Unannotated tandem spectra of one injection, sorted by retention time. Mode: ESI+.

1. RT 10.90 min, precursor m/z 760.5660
184.0686	100
577.5026	20
339.2817	13
185.0726	11
760.5709	10
265.2480	6
578.5048	5
619.5807	5
367.3100	4
135.1152	4

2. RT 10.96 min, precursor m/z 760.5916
184.0755	100
577.5179	24
339.2949	17
185.0767	7
367.3233	6
758.5782	6
619.6035	5
124.9983	4
340.2897	4
620.6024	4
135.1167	4

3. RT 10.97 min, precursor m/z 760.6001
184.0772	100
577.5258	16
185.0813	11
339.2950	9
420.3287	5
758.5734	4

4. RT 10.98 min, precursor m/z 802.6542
184.0773	100
661.6257	61
659.6075	40
660.6146	21
662.6249	16
185.0791	15
339.2946	15
619.5767	13
605.5648	11
323.3389	9
125.0044	8
264.2804	7
137.1330	7
369.3414	6
341.3095	6
279.2736	6
603.5601	6
265.2799	6
75.0700	6
800.5026	6
193.1649	5
663.6472	5

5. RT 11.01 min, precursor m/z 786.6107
605.5564	100
184.0758	46
603.5435	27
265.2562	10
339.2929	9
352.2890	9
267.2706	8
647.6057	7
247.2442	6
604.5449	5
149.1337	4
606.5585	4
135.1183	4
123.1190	4

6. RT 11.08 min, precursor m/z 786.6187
605.5645	100
184.0779	40
603.5479	30
606.5704	9
604.5500	9
339.2952	9
341.3132	7
352.2931	7
267.2742	5
647.6130	4
185.0795	4
337.2797	4
109.1044	4

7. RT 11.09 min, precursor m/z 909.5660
283.0250	100
909.5663	23
649.5301	19
284.0285	17
628.5461	11
627.5522	10
606.5566	10
907.5421	10
161.1337	9
264.2771	9
630.5634	8
650.5338	8
286.9958	8
184.0795	8
605.5713	7
651.5433	7
265.0112	7
775.4578	7
526.2030	7
341.3055	6
632.5982	6
434.7544	6

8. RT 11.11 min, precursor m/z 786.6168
605.5595	100
184.0767	41
603.5445	29
339.2932	11
265.2554	10
606.5589	9
352.2909	8
604.5435	8
267.2732	7
341.3089	5
109.1035	5
247.2453	5

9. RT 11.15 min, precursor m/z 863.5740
603.5402	100
605.5526	59
604.5447	39
606.5573	24
184.0752	21
601.5281	15
208.0016	13
95.0871	11
109.1031	10
265.2512	10
607.5652	10
337.2782	9
861.5438	9
578.5244	9
149.1378	8
341.3031	8
283.0199	8
245.2314	8
135.1193	7
263.2361	7
600.5091	7
247.2437	6

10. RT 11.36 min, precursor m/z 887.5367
627.5112	100
283.0101	60
341.2948	42
628.5186	39
629.5250	27
605.5336	22
342.2968	20
203.1732	16
269.2177	15
625.5084	11
339.2780	11
147.1111	11
184.0644	11
606.5341	10
603.5120	10
133.0975	8
630.5327	8
267.2578	7
887.5270	7
155.0024	7
284.0161	6
119.0832	6

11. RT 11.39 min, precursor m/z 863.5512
603.5229	100
605.5374	92
604.5276	31
184.0707	25
341.2954	22
606.5436	17
283.0136	15
265.2494	13
109.1001	10
601.5115	9
123.1156	9
107.0829	8
267.2589	8
95.0834	8
263.2283	7
93.0674	6
607.5524	6
207.9995	6
627.5140	6
339.2812	5
314.2748	5
133.0984	5

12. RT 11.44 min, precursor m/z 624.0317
622.0290	100
540.0061	17
558.0163	6
477.9892	6

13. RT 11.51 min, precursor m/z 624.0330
622.0284	100
540.0051	12
477.9896	5
558.0135	4

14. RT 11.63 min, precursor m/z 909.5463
283.0181	100
909.5416	37
651.5358	21
629.5394	19
627.5395	19
605.5466	17
184.0692	16
649.5281	16
477.1599	15
631.5759	15
652.5306	15
264.2789	15
531.1447	15
610.2660	14
75.8869	14
300.9533	13
202.1628	13
629.6039	13
149.1380	13
169.0699	13
337.2767	13
184.0880	13

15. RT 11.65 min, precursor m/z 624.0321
622.0292	100
540.0049	16
477.9895	6
475.9940	5
393.9706	5
558.0172	4

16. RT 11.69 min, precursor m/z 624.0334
622.0287	100
540.0056	18
477.9883	7
558.0161	6
475.9917	5
455.9847	4
393.9697	4

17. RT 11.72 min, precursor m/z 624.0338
622.0284	100
540.0053	11
558.0146	6
477.9880	5
393.9693	5

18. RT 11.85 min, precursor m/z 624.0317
622.0289	100
540.0056	15
477.9895	7
558.0157	5

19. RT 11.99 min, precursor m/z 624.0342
622.0289	100
540.0045	12
477.9890	5
393.9700	4

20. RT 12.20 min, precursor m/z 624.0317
622.0295	100
540.0057	13
477.9892	5
455.9864	4
558.0149	4

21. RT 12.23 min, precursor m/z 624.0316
622.0287	100
540.0049	14
477.9900	7
558.0150	5
475.9918	4

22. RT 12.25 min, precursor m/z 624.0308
622.0288	100
540.0051	14
477.9884	5

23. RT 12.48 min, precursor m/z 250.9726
115.9593	100
133.9711	45
113.9616	18
167.9165	13
117.9594	9
105.0795	8
190.9338	8
180.8871	8
138.9819	7
172.0890	7
208.9479	7
116.9504	7
152.8812	7
166.9339	7
170.0300	7
195.0309	7
211.9150	7
117.0644	7
151.9794	7
93.9827	7
158.9595	7
185.0249	7

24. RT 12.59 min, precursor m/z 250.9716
115.9593	100
133.9706	45
177.9142	12
116.9611	12
150.9115	12
84.9621	10
113.9624	10
198.9196	9
189.0071	8
59.0212	8
227.0222	8
129.8638	7
128.9661	7
196.9386	7
172.8695	7
176.8542	7
219.9442	7
143.9563	7
149.8950	7
218.9224	7
224.9291	7
114.9633	6

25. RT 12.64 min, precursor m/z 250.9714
115.9598	100
133.9689	28
114.9634	12
113.9655	10
188.0138	8
116.9618	7
181.9205	7
185.9274	6
168.9147	6
193.8945	6
205.0158	6
232.8363	6
248.8536	6
113.0581	6
126.9828	6
167.8700	6
225.0886	6
186.9387	6
224.9544	6
132.9719	5
129.9726	5
190.9303	5

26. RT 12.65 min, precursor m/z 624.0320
622.0294	100
540.0051	12
477.9885	5

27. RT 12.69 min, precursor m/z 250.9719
115.9592	100
133.9695	32
113.9634	12
182.9542	8
185.9329	7
115.8973	6
154.0879	6
215.8978	6
170.9593	6
208.9048	6
226.9234	5
186.8789	5
200.9125	5
168.0297	5
150.9286	5
135.9731	5
195.1170	5
132.9055	5
137.9644	5
160.9178	5
117.9568	5
132.9719	5

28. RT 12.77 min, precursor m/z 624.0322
622.0291	100
540.0051	15
477.9886	6
558.0153	5
393.9694	4

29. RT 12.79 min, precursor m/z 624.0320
622.0292	100
540.0048	13
477.9903	5
558.0159	4

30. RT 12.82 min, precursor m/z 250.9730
115.9592	100
133.9701	16
113.9626	15
114.9644	12
115.9059	9
74.1017	8
216.9444	8
225.9841	8
151.1460	7
194.8561	7
66.0690	7
99.9814	7
192.9545	6
166.9441	6
167.9208	6
206.9737	6
207.2475	6
105.0673	6
231.0955	6
248.9068	6
211.9670	6
208.9134	6

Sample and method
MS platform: maXis
Study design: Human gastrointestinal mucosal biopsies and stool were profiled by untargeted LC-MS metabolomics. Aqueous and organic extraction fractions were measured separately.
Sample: method: aqueous extract, maXis; run type: blank
Data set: Human dataset
